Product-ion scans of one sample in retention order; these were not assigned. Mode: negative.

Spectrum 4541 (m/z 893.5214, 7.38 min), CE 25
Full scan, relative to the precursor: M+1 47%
strong (>30%): 112.985 144.837 241.013 893.516

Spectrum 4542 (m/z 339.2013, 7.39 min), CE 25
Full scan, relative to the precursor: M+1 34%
strong (>30%): 339.200
medium (5-30%): 105.934 158.961 203.938 214.077 214.980

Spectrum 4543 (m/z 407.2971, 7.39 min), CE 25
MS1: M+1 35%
strong (>30%): 407.299
medium (5-30%): 97.231 104.547 134.267 301.947 339.202

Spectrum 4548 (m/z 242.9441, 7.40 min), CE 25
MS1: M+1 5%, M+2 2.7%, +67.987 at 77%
strong (>30%): 174.956
medium (5-30%): 146.961

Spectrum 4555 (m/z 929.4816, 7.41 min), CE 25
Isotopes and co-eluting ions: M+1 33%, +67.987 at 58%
strong (>30%): 102.957 166.055 255.234 423.253 793.509 846.801

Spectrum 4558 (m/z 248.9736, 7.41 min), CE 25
strong (>30%): 112.985 248.974
medium (5-30%): 180.912
weak (<5%): 180.924 180.973

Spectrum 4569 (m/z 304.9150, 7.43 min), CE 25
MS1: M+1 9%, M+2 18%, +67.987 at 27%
strong (>30%): 174.956
medium (5-30%): 146.961
weak (<5%): 304.915

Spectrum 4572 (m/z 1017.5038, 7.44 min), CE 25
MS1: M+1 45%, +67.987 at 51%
strong (>30%): 301.902 881.526
medium (5-30%): 225.129

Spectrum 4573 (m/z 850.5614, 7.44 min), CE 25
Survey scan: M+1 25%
strong (>30%): 165.862 232.992 253.219 364.143 521.499

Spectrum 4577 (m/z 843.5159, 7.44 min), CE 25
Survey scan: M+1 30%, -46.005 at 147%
strong (>30%): 305.251 327.236 843.516
medium (5-30%): 256.016 289.977 350.183 536.468 829.616

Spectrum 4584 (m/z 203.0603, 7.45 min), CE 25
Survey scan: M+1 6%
strong (>30%): 161.013
medium (5-30%): 114.938 118.966 156.999 203.061
weak (<5%): 158.997 160.891 175.941

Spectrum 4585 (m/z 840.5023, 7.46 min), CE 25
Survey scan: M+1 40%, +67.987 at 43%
strong (>30%): 112.985 215.099
medium (5-30%): 85.037 170.095 438.678 776.953

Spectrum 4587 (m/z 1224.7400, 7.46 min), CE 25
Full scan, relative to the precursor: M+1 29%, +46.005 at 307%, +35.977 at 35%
strong (>30%): 101.024 113.024 161.045 1224.731
medium (5-30%): 89.024 100.039 119.034 143.034 220.081 491.448 731.628 778.776

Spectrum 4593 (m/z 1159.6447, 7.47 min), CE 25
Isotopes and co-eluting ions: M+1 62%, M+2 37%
strong (>30%): 1159.651
medium (5-30%): 77.950 112.984 160.002 380.021 1147.082

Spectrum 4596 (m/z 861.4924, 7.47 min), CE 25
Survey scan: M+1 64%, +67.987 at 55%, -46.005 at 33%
strong (>30%): 255.234 793.506
medium (5-30%): 94.082 96.926 112.984 283.249 301.901 327.235 403.102 436.216 671.951 821.945

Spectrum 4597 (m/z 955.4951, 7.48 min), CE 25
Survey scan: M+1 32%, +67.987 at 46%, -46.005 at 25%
strong (>30%): 281.249 327.235 819.520
medium (5-30%): 112.985 203.780 283.245 353.993 367.736 406.698 416.669 768.844

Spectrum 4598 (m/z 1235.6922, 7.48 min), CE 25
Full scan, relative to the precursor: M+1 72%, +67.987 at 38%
strong (>30%): 89.873 122.138 179.857 182.118 290.088 301.905 382.152 514.622 627.652

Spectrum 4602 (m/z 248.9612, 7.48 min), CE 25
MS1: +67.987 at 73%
strong (>30%): 112.985
medium (5-30%): 180.909
weak (<5%): 180.925 180.973

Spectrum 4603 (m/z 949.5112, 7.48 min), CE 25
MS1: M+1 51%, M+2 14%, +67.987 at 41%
strong (>30%): 881.523
medium (5-30%): 78.958 152.995 241.012 279.235 281.249 301.219 303.233 310.983 315.050 328.996 417.243 546.460 579.291 593.228 748.537
weak (<5%): 101.122 296.987 501.923

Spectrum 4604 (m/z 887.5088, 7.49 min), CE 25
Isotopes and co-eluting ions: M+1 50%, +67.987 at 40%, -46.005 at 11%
strong (>30%): 281.249 327.234 819.522
medium (5-30%): 283.245 650.081
weak (<5%): 82.049 152.995 161.003 164.111

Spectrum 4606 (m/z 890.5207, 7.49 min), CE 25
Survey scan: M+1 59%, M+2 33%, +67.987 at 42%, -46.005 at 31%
strong (>30%): 112.985
medium (5-30%): 341.706 402.054 459.094 880.131

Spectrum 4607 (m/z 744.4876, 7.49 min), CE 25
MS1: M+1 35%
strong (>30%): 255.233 281.249 480.313
medium (5-30%): 251.203 252.206 278.160 282.253 553.827 744.495

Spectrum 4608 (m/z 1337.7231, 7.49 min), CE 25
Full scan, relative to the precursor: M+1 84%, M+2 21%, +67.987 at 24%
strong (>30%): 152.987 492.490 1031.163 1102.703 1111.881

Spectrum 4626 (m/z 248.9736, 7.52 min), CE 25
strong (>30%): 112.985 248.974
medium (5-30%): 180.912
weak (<5%): 154.973 180.925 180.973

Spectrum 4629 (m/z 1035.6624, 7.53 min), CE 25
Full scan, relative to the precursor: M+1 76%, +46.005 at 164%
strong (>30%): 101.024 119.034 832.575 1035.664
medium (5-30%): 77.073 89.024 112.040 113.023 161.046 262.096 644.664

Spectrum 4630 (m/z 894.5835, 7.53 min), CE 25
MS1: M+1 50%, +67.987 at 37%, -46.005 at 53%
strong (>30%): 86.719 106.031 291.387 848.581

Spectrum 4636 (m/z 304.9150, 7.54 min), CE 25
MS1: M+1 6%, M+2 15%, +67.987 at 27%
strong (>30%): 174.956
medium (5-30%): 146.961
weak (<5%): 304.915

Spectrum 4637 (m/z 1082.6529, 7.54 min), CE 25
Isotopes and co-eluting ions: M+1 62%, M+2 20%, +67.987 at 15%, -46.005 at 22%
strong (>30%): 161.045 179.056 301.902 1036.653
medium (5-30%): 84.998 85.090 114.884 143.035 169.868 246.299 652.270 833.583 932.450

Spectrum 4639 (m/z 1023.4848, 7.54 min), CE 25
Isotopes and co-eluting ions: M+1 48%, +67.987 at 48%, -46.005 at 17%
strong (>30%): 281.250 327.235 819.517
medium (5-30%): 95.127 112.985 175.864 895.301 976.227

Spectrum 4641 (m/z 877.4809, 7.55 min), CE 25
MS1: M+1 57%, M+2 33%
strong (>30%): 281.250 301.901 819.517
medium (5-30%): 86.923 91.877 113.853 156.193 255.115 325.123 327.235 604.829

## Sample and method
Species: Homo sapiens
Mass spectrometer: ABI Sciex 6600 TripleTOF
Strain: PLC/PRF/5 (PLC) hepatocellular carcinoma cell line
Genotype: wild type
Material: Cultured cells
This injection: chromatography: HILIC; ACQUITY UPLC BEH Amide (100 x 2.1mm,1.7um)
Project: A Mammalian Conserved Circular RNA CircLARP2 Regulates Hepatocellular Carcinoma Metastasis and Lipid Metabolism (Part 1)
